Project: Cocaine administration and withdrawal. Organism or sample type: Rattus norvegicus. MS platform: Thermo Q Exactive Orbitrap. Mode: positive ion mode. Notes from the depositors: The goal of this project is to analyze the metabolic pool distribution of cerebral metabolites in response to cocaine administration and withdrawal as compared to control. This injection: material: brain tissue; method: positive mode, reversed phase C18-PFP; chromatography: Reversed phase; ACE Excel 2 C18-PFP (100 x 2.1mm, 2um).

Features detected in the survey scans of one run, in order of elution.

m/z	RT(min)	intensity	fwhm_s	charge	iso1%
635.9	2.86	2.9e4	5	-	-
399.2	2.87	8.8e4	2	1	17
829.6	2.87	8.3e4	2	1	62
594.2	2.87	7.4e4	4	1	61
271.2	2.87	7.0e4	2	1	27
751.7	2.87	6.2e4	3	-	-
770.0	2.87	6.1e4	3	1	62
475.9	2.87	6.0e4	2	1	39
890.3	2.87	5.9e4	3	1	36
532.2	2.87	4.7e4	3	-	-
447.2	2.87	3.9e4	2	-	-
774.9	2.87	2.8e4	5	-	-
646.4	2.87	2.8e4	4	-	-
486.9	2.87	2.6e4	3	-	-
717.5	2.88	6.6e4	4	-	-
806.4	2.88	5.3e4	3	-	-
837.7	2.88	3.9e4	4	-	-
867.9	2.88	3.7e4	2	-	-
822.4	2.88	1.2e5	4	-	-
658.0	2.88	1.0e5	3	-	-
456.8	2.88	4.4e4	3	-	-
888.0	2.88	4.2e4	3	-	-
677.0	2.88	3.8e4	6	-	-
734.9	2.88	3.4e4	3	-	-
838.4	2.88	2.6e4	5	-	-
802.0	2.88	2.5e4	2	-	-
474.1	2.89	9.6e4	2	-	-
760.4	2.89	9.2e4	3	-	-
790.1	2.89	9.1e4	3	-	-
201.1	2.89	8.2e4	2	-	-
888.8	2.89	4.3e4	3	-	-
548.7	2.89	4.0e4	4	-	-
241.2	2.89	3.2e4	2	-	-
278.1	2.89	3.0e4	3	-	-
842.6	2.89	2.7e4	3	-	-
461.3	2.89	2.5e4	4	-	-
792.7	2.90	1.2e5	3	-	-
445.1	2.90	1.1e5	2	1	31
669.7	2.90	1.1e5	3	1	43
314.2	2.90	7.6e4	2	-	-
500.5	2.90	5.5e4	3	-	-
529.2	2.90	5.1e4	2	1	35
658.5	2.90	4.1e4	4	-	-
834.8	2.90	3.3e4	4	-	-
637.5	2.90	3.1e4	2	-	-
662.3	2.90	2.9e4	2	-	-
844.9	2.90	2.6e4	5	-	-
667.0	2.90	1.1e5	3	1	56
834.2	2.90	5.0e4	4	1	63
821.3	2.90	4.8e4	5	-	-
645.0	2.90	3.7e4	3	-	-
615.3	2.90	3.5e4	7	-	-
685.0	2.90	3.3e4	3	-	-
711.1	2.90	3.1e4	5	-	-
978.6	2.90	2.5e4	2	-	-
418.3	2.90	2.5e4	3	-	-
831.7	2.91	8.7e4	2	-	-
686.1	2.91	4.3e4	3	-	-
768.6	2.91	3.9e4	4	-	-
708.6	2.91	3.3e4	4	-	-
929.4	2.91	3.1e4	2	-	-
567.8	2.91	2.9e4	4	-	-
694.4	2.92	6.4e4	4	-	-
687.3	2.92	3.6e4	9	-	-
827.8	2.92	3.6e4	4	1	54
905.1	2.92	3.3e4	4	1	56
557.7	2.92	2.9e4	3	-	-
993.0	2.92	2.9e4	4	-	-
540.8	2.92	1.1e5	3	-	-
373.1	2.92	9.5e4	3	1	37
820.8	2.92	8.5e4	2	-	-
665.5	2.92	7.3e4	2	-	-
454.0	2.92	5.1e4	2	-	-
736.4	2.92	5.0e4	2	-	-
493.9	2.92	4.4e4	2	-	-
681.2	2.92	3.8e4	5	-	-
687.8	2.92	3.6e4	3	-	-
585.8	2.92	3.4e4	2	-	-
894.4	2.92	3.4e4	2	-	-
712.6	2.92	2.7e4	3	-	-
919.2	2.92	2.7e4	4	-	-
861.6	2.92	2.6e4	3	-	-
567.2	2.93	1.2e5	3	-	-
900.2	2.93	1.2e5	2	1	74
513.8	2.93	1.1e5	4	-	-
756.2	2.93	9.4e4	4	1	24
878.7	2.93	8.8e4	1	-	-
727.0	2.93	8.3e4	2	-	-
859.5	2.93	6.0e4	3	-	-
823.1	2.93	5.3e4	2	-	-
891.8	2.93	4.4e4	2	-	-
903.0	2.93	3.5e4	3	-	-
833.0	2.93	3.5e4	6	-	-
980.0	2.93	3.2e4	4	1	84
943.6	2.93	3.1e4	3	-	-
708.2	2.93	3.1e4	4	-	-
638.8	2.93	2.9e4	2	-	-
884.3	2.93	2.7e4	4	-	-
705.0	2.94	6.7e4	4	-	-
748.0	2.94	5.0e4	7	-	-
824.3	2.94	4.6e4	2	1	50
727.7	2.94	4.5e4	2	-	-
277.1	2.94	4.3e4	2	-	-
763.4	2.94	4.2e4	4	-	-
913.6	2.94	4.1e4	2	1	68
807.2	2.94	3.7e4	6	-	-
411.8	2.94	3.6e4	2	-	-
999.6	2.94	3.0e4	3	-	-
389.3	2.94	2.7e4	2	-	-
486.6	2.94	1.2e5	2	-	-
750.2	2.94	1.1e5	2	-	-
935.3	2.94	7.5e4	3	1	87
996.6	2.94	6.9e4	3	1	43
866.0	2.94	6.2e4	2	1	71
934.3	2.94	6.0e4	2	-	-
413.9	2.94	5.6e4	2	-	-
748.6	2.94	4.9e4	3	-	-
939.1	2.94	4.4e4	2	-	-
972.0	2.94	3.7e4	3	-	-
461.8	2.94	3.5e4	2	-	-
773.5	2.94	3.3e4	2	-	-
970.5	2.94	3.3e4	4	-	-
957.2	2.94	2.9e4	5	-	-
809.7	2.94	2.9e4	5	-	-
912.2	2.94	2.7e4	8	-	-
810.7	2.95	1.2e5	4	-	-
752.4	2.95	6.8e4	2	-	-
936.7	2.95	6.7e4	4	-	-
953.7	2.95	5.8e4	2	1	58
704.1	2.95	5.5e4	3	-	-
805.8	2.95	5.5e4	3	-	-
920.0	2.95	4.8e4	2	-	-
924.9	2.95	4.8e4	2	1	80
865.4	2.95	4.0e4	2	1	87
879.6	2.95	3.9e4	3	1	64
909.1	2.95	3.8e4	4	-	-
984.7	2.95	3.6e4	4	-	-
955.5	2.95	3.4e4	3	-	-
780.1	2.95	3.2e4	2	-	-
870.6	2.95	3.1e4	10	-	-
588.1	2.95	2.9e4	6	-	-
873.9	2.95	2.7e4	6	-	-
962.9	2.95	2.6e4	5	-	-
647.4	2.96	1.1e5	2	-	-
746.1	2.96	7.8e4	2	-	-
713.0	2.96	6.1e4	2	-	-
236.1	2.96	5.8e4	2	-	-
951.0	2.96	5.7e4	2	1	64
863.0	2.96	5.6e4	2	-	-
977.3	2.96	5.3e4	3	-	-
716.4	2.96	5.2e4	6	-	-
985.9	2.96	4.4e4	4	-	-
902.4	2.96	4.1e4	5	-	-
921.9	2.96	4.0e4	3	-	-
904.6	2.96	3.5e4	4	-	-
883.7	2.96	3.3e4	4	-	-
906.0	2.96	3.3e4	2	-	-
214.0	2.96	3.1e4	2	-	-
948.1	2.96	3.0e4	4	-	-
968.7	2.96	2.7e4	2	-	-
195.1	2.96	8.1e4	23	-	-
686.6	2.96	6.8e4	3	-	-
663.4	2.96	6.7e4	3	1	39
213.0	2.96	6.6e4	2	-	-
714.8	2.96	6.4e4	2	1	68
843.1	2.96	6.2e4	6	1	59
415.2	2.96	6.0e4	2	-	-
437.3	2.96	5.3e4	2	-	-
816.2	2.96	4.8e4	2	-	-
739.1	2.96	4.7e4	4	-	-
751.1	2.96	4.7e4	3	-	-
762.4	2.96	4.4e4	4	-	-
982.6	2.96	4.3e4	4	-	-
731.3	2.96	4.2e4	3	1	36
659.6	2.96	3.7e4	2	-	-
831.0	2.96	3.4e4	5	-	-
930.4	2.96	3.4e4	6	-	-
942.9	2.96	3.2e4	2	1	85
733.0	2.96	3.2e4	4	-	-
932.3	2.96	3.2e4	2	-	-
619.1	2.96	3.1e4	2	-	-
976.6	2.96	2.8e4	4	-	-
885.0	2.96	2.6e4	5	-	-
519.9	2.96	2.5e4	2	-	-
142.2	2.97	8.8e4	2	-	-
647.8	2.97	7.5e4	4	1	67
810.3	2.97	6.6e4	2	-	-
893.6	2.97	5.6e4	4	-	-
846.1	2.97	5.5e4	3	-	-
612.3	2.97	5.3e4	3	-	-
671.6	2.97	4.8e4	4	1	61
663.9	2.97	3.7e4	4	-	-
680.5	2.97	3.6e4	3	-	-
634.2	2.97	3.4e4	8	-	-
143.2	2.97	3.0e4	94	-	-
706.9	2.97	2.7e4	10	-	-
851.2	2.98	1.0e5	5	-	-
656.9	2.98	8.9e4	3	-	-
601.1	2.98	6.3e4	2	-	-
696.6	2.98	5.1e4	6	-	-
